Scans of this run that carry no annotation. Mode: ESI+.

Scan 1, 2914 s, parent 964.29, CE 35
strong (>30%): 915.720 920.457 931.750 940.227 941.147 941.999 943.775 945.058
medium (5-30%): 859.692 907.369 923.372 924.650 929.445 937.768 942.634 946.520 947.746 948.770

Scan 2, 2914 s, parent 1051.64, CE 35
strong (>30%): 882.037 981.965 1008.713
medium (5-30%): 630.448 657.203 689.378 694.450 759.577 788.755 824.835 826.725 847.727 908.174 910.010 939.597 985.736 1023.564 1032.443

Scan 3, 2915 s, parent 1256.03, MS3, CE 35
strong (>30%): 716.954 839.732 1041.289 1240.149
medium (5-30%): 479.894 509.838 1094.801

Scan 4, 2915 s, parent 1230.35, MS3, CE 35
strong (>30%): 985.618 1081.186
medium (5-30%): 706.746 1046.757 1202.797

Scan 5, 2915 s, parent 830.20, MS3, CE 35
strong (>30%): 585.480 612.648

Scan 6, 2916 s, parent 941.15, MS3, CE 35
strong (>30%): 562.535 826.267 884.897

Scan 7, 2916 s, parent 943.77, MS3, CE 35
strong (>30%): 585.074 591.052

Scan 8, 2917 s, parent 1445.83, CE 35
strong (>30%): 869.607 1229.855 1233.453 1248.245 1288.624 1292.265 1308.559 1309.229 1327.930 1344.691 1371.812 1391.238 1394.742 1401.022 1407.394 1416.310 1423.144 1425.553

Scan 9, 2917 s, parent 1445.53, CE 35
strong (>30%): 1283.441 1315.941 1400.344 1416.896 1426.781
medium (5-30%): 949.184 1116.839 1236.801 1260.037 1289.795 1298.468 1340.090 1382.230 1391.594 1406.009 1417.842 1427.768 1428.641

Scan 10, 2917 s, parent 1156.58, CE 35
strong (>30%): 888.606 1133.652 1137.808 1138.832 1139.761
medium (5-30%): 338.364 410.704 759.764 775.673 848.817 948.665 992.538 1024.173 1030.905 1055.647 1056.591 1120.703 1143.275

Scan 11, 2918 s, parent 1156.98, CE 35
strong (>30%): 501.964 869.626 1020.938 1034.100 1072.690 1076.934 1090.801 1110.912 1128.661 1132.433 1134.848 1138.985
medium (5-30%): 480.435 1005.612 1083.835 1089.492 1133.842 1139.626

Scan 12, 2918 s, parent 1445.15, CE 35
strong (>30%): 958.393 1263.114 1282.768 1288.369 1295.657 1315.457 1331.552 1344.878 1417.013 1426.360 1427.514
medium (5-30%): 673.509 749.065 757.804 875.693 1085.654 1316.609 1400.531

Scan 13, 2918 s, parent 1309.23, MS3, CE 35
strong (>30%): 1214.913
medium (5-30%): 1286.458

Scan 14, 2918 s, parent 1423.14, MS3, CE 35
strong (>30%): 1016.058

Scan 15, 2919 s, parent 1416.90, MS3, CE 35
strong (>30%): 702.543 781.103 859.809 1153.418 1204.997 1209.293 1291.449 1382.650 1400.039
medium (5-30%): 467.453 652.188 758.394 1402.341

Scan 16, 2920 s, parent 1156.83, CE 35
strong (>30%): 1111.569 1114.832 1119.001 1132.331 1133.852 1135.481
medium (5-30%): 812.828 829.763 933.136 953.893 1048.765 1084.024 1095.975 1102.957 1103.559 1112.532 1127.877 1139.151

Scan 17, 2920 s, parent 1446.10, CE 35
strong (>30%): 1094.774 1151.656 1287.851 1288.601 1416.583
medium (5-30%): 732.370 1096.039 1152.773 1237.645 1367.134 1390.378 1402.951 1413.119 1417.265 1422.739 1424.799 1426.054 1428.609

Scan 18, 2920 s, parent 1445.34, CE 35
strong (>30%): 1315.917 1334.783 1416.655 1417.457 1427.768
medium (5-30%): 852.570 944.614 1022.432 1033.232 1238.616 1270.013 1288.924 1321.561 1348.353 1358.418 1372.601 1408.575 1426.698

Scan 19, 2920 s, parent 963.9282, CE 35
strong (>30%): 892.654 900.907 920.679 925.295 931.550 933.433 939.226 943.623 947.052

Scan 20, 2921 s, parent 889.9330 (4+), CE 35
strong (>30%): 1950.612 1970.207 1977.526 1998.306
medium (5-30%): 872.396 1884.252 1918.255 1919.165 1967.072 1968.124 1976.201 1978.415 1979.306 1989.733 1991.405 1993.280 1995.152 1996.490

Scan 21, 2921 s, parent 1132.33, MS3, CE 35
strong (>30%): 378.677 649.288 685.191 948.126

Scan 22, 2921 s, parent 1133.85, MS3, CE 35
strong (>30%): 345.077 673.829
medium (5-30%): 1000.758

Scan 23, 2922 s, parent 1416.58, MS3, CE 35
strong (>30%): 561.081 596.509 1204.848 1379.677 1397.229 1398.786

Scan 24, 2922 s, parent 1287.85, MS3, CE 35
strong (>30%): 1151.327
medium (5-30%): 422.300 513.298 798.275 1031.942 1218.934

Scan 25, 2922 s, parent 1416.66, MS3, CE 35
strong (>30%): 511.305 757.462 1122.350 1204.568

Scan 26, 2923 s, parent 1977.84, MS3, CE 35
strong (>30%): 1905.896 1915.698 1927.983 1936.492 1945.856
medium (5-30%): 1825.621 1879.675 1885.352 1890.762 1897.506 1947.923 1950.903 1958.598 1963.771 1968.842 1969.524 1973.374 1975.391

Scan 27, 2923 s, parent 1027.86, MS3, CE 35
strong (>30%): 582.892 800.417 998.841
medium (5-30%): 392.756

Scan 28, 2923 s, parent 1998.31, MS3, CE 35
strong (>30%): 1918.601 1919.427 1933.205 1935.361 1950.286 1953.169 1973.727 1986.925 1989.831
medium (5-30%): 1756.145 1877.123 1901.051 1938.291 1963.479 1969.563 1977.930 1985.650 1988.817

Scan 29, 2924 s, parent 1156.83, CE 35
strong (>30%): 747.544 892.252 960.309 1035.632 1044.890 1047.171 1098.009 1132.428 1136.936
medium (5-30%): 441.224 557.213 582.453 904.331 925.377 961.481 1011.705 1090.702 1139.560

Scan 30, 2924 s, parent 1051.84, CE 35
strong (>30%): 976.498 981.930 989.923 1008.219 1043.181
medium (5-30%): 354.179 370.653 573.308 666.661 797.299 800.960 818.983 835.681 903.868 964.701 1014.508 1034.906 1035.735

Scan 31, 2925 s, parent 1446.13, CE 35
strong (>30%): 1151.909 1287.888 1406.422 1416.736 1424.707
medium (5-30%): 1094.870 1152.905 1235.488 1256.589 1378.412 1390.279 1414.620 1415.571 1417.630 1418.802 1419.541 1421.857 1425.827

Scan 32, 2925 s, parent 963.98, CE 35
strong (>30%): 731.384 830.022 869.503 879.337 927.470 938.210 940.871 943.847 945.148 946.151
medium (5-30%): 806.419 832.514 844.216 857.955 876.057 900.881 905.166 909.373

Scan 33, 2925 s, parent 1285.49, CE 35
strong (>30%): 1150.681 1151.597 1205.621 1222.764 1229.777 1256.051 1257.255 1258.880 1259.645 1263.095 1266.466
medium (5-30%): 978.379 1172.254 1218.923 1227.410 1231.270 1232.232 1269.799

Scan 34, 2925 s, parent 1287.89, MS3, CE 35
strong (>30%): 1235.271 1268.765 1272.870
medium (5-30%): 524.967 656.245 1018.277 1113.484

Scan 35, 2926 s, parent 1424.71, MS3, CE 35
strong (>30%): 779.474 817.797

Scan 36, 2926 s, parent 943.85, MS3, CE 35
strong (>30%): 566.316

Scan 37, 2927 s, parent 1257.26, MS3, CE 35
strong (>30%): 1087.512

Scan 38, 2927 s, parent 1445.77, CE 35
strong (>30%): 990.601 1061.251 1175.015 1186.785 1238.769 1280.859 1287.601 1348.862 1374.532 1385.489 1390.715 1407.109 1415.678 1420.838 1422.472 1423.124 1424.191 1426.940

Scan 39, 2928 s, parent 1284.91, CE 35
strong (>30%): 1152.069 1206.265 1238.532 1256.496 1258.458 1261.289
medium (5-30%): 601.086 1095.499 1152.846 1153.952 1200.565 1206.932 1207.752 1236.927 1257.626 1259.528 1264.847 1267.228

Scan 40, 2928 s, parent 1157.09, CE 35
strong (>30%): 682.031 690.384 743.638 806.283 860.681 898.740 959.700 975.273 995.674 1012.628 1051.188 1100.885 1111.055 1113.791 1123.692 1138.221 1140.741
medium (5-30%): 1117.470

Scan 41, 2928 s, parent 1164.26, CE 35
strong (>30%): 758.517 926.696 988.775 1019.334 1043.980 1075.507 1094.829 1139.502 1142.810 1146.617
medium (5-30%): 912.815 962.586 1003.899 1035.556 1078.638 1096.285 1145.453 1147.555

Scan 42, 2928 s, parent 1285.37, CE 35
strong (>30%): 1094.713 1151.816 1228.911 1248.913 1253.849 1254.570 1258.118 1259.050 1261.243 1262.859
medium (5-30%): 730.957 1125.259 1161.424 1180.111 1199.499 1205.442 1256.899 1269.319

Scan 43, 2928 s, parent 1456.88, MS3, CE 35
strong (>30%): 858.884

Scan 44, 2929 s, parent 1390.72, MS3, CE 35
strong (>30%): 602.387 747.004

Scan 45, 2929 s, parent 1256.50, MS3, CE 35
strong (>30%): 653.623 708.362 792.464 1193.804

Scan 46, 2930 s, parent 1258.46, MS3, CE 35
strong (>30%): 836.691 1215.476

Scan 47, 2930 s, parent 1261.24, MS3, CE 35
strong (>30%): 466.441 504.599 616.338

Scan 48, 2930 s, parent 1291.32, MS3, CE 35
strong (>30%): 412.098 530.113 820.998

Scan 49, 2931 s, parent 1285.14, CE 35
strong (>30%): 1202.576 1228.743 1256.650 1257.884 1259.121 1259.943 1261.189
medium (5-30%): 918.457 1056.691 1073.629 1145.803 1147.118 1151.336 1174.935 1179.429 1201.560 1231.673 1254.966

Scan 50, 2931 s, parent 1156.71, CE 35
strong (>30%): 434.272 609.340 676.345 795.788 921.670 943.434 1013.757 1043.654 1138.778
medium (5-30%): 427.502 726.753 756.669 811.393 889.228 969.726 982.203 1115.143 1128.484

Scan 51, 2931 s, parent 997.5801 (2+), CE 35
strong (>30%): 882.810 939.335 1151.788 1461.035 1553.828
medium (5-30%): 742.466 843.510 898.590 900.586 1094.896 1096.035 1096.874 1152.841 1252.764 1253.840 1264.856 1462.047 1554.844

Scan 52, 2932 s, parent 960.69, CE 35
strong (>30%): 714.576 716.756 720.737 780.796 828.021 847.512 848.296 880.093 890.781 902.836 932.441 938.041 942.494
medium (5-30%): 370.308 453.289 633.455 696.356 751.320

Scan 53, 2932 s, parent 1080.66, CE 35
strong (>30%): 789.611 822.475 830.682 965.542 990.119 1004.407 1062.878 1064.233 1067.352
medium (5-30%): 347.197 493.202 718.704 799.855 835.075 852.745 981.602 1046.647 1052.795

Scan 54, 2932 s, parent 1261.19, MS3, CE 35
strong (>30%): 545.779 727.883
medium (5-30%): 674.896

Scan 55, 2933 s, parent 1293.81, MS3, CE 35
strong (>30%): 513.501 537.450
medium (5-30%): 496.174

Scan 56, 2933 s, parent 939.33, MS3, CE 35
strong (>30%): 728.565 729.591 776.985 840.968 875.362 925.090
medium (5-30%): 600.462 730.626 792.151 865.675 874.417 882.811 883.427 889.867 900.297 921.446 922.070 925.735

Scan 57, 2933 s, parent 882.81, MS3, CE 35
strong (>30%): 699.862 711.537 712.667 719.484 744.679 754.137 756.490 776.519 785.001 803.979 805.588 817.748 825.721 830.448 860.284 868.524 873.634
medium (5-30%): 826.690

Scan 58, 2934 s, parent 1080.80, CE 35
strong (>30%): 825.796 1006.693 1010.861 1053.762 1055.402 1062.608
medium (5-30%): 672.771 895.279 902.336 916.752 967.085 971.570 1037.253 1044.451 1045.616 1063.516 1064.292 1065.818

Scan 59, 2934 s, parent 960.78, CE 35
strong (>30%): 472.301 715.465 716.492 763.474 784.534 800.562 871.843 891.625 911.210 922.764 932.782 947.405
medium (5-30%): 477.423 506.446 596.427 743.785 750.222 942.376

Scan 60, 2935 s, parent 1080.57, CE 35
strong (>30%): 531.931 659.316 852.039 903.845 975.536 976.904 988.675 1049.496 1056.403 1062.333 1066.896
medium (5-30%): 534.287 664.388 850.180 950.375 1037.022 1053.505 1064.753

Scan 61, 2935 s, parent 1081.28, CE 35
strong (>30%): 1024.434 1053.597 1063.673 1064.872
medium (5-30%): 578.067 582.466 740.401 742.210 742.918 813.547 836.295 855.342 908.998 934.637 953.829 1019.473 1043.003 1052.310

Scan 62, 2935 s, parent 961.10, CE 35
strong (>30%): 415.356 637.730 746.790 761.926 774.763 825.467 849.720 855.043 877.686 891.318 907.828 909.936 924.388 940.235
medium (5-30%): 797.486 840.557 901.148 910.549

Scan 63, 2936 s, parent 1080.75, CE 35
strong (>30%): 493.474 992.251
medium (5-30%): 445.362 461.446 540.273 620.965 674.538 806.549 855.467 915.547 925.672 955.589 956.687 983.683 1010.904 1046.731 1062.647 1068.434

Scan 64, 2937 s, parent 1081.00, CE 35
strong (>30%): 497.439 562.322 608.641 650.442 729.191 741.540 872.546 878.574 893.651 942.389 1014.911 1021.211 1043.104 1045.326 1047.297 1053.731 1063.868 1071.897

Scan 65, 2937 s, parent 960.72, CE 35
strong (>30%): 635.024 637.498 670.597 715.270 716.412 741.050 768.135 773.803 797.406 824.435 902.264 932.252 937.679 941.658 942.681 943.490 945.965 947.598

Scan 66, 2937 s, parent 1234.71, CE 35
strong (>30%): 843.026 1032.483 1062.253 1065.786 1167.740 1201.836 1205.813 1206.785 1217.627
medium (5-30%): 560.335 849.865 907.290 972.417 1023.575 1070.987 1090.155 1188.712 1216.834

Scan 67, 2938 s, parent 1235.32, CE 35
strong (>30%): 1167.733 1206.285 1207.607 1216.707
medium (5-30%): 527.164 622.204 680.266 750.420 899.035 931.488 976.289 996.425 1020.489 1051.627 1126.974 1147.391 1170.883 1214.054

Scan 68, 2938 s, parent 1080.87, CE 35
strong (>30%): 690.439 792.190 824.177 885.838 967.411 1040.552 1062.530 1063.552
medium (5-30%): 459.063 571.481 838.685 854.745 993.764 1013.127 1044.477 1052.780 1053.530 1064.820

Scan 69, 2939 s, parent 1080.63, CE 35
strong (>30%): 829.653 869.446 1004.736 1037.744 1047.570 1052.395 1055.284 1062.521
medium (5-30%): 363.399 493.394 580.729 665.372 808.939 957.325 970.426 994.921 1049.725 1052.997

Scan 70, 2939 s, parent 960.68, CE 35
strong (>30%): 624.789 636.373 640.658 749.347 750.204 857.889 858.977 910.474 915.285 932.305 941.624 942.814
medium (5-30%): 745.343 808.500 865.977 943.749

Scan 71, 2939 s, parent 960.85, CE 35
strong (>30%): 550.341 714.742 842.541 856.164 859.011 871.204 931.202 932.649 942.555
medium (5-30%): 440.287 463.506 507.548 642.556 698.591 716.458 719.092 797.327 915.675

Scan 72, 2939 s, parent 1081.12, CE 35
strong (>30%): 1004.423 1053.655
medium (5-30%): 565.562 618.743 659.509 777.639 837.434 854.500 944.469 993.837 1020.428 1023.494 1037.606 1038.614 1044.431 1062.782 1063.707 1064.653

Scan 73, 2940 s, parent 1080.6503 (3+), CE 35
strong (>30%): 1915.359 1941.365 1954.035
medium (5-30%): 1807.767 1909.181 1930.431 1934.405 1940.291 1944.152 1946.625 1955.634 1964.027 1976.022 1981.282 1987.716 1994.393 1996.578 1999.881

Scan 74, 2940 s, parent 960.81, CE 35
strong (>30%): 704.588 768.982 801.547 810.845 846.911 857.543 866.003 867.021 889.554 925.656 930.008 932.592
medium (5-30%): 473.540 633.648 765.579 839.153 913.262 943.679

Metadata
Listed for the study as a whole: food metagenome, blank sample
Acquired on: LTQ-FT (Thermo Fisher Scientific)
Run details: food: Liquid milk; organism: food metagenome
Project: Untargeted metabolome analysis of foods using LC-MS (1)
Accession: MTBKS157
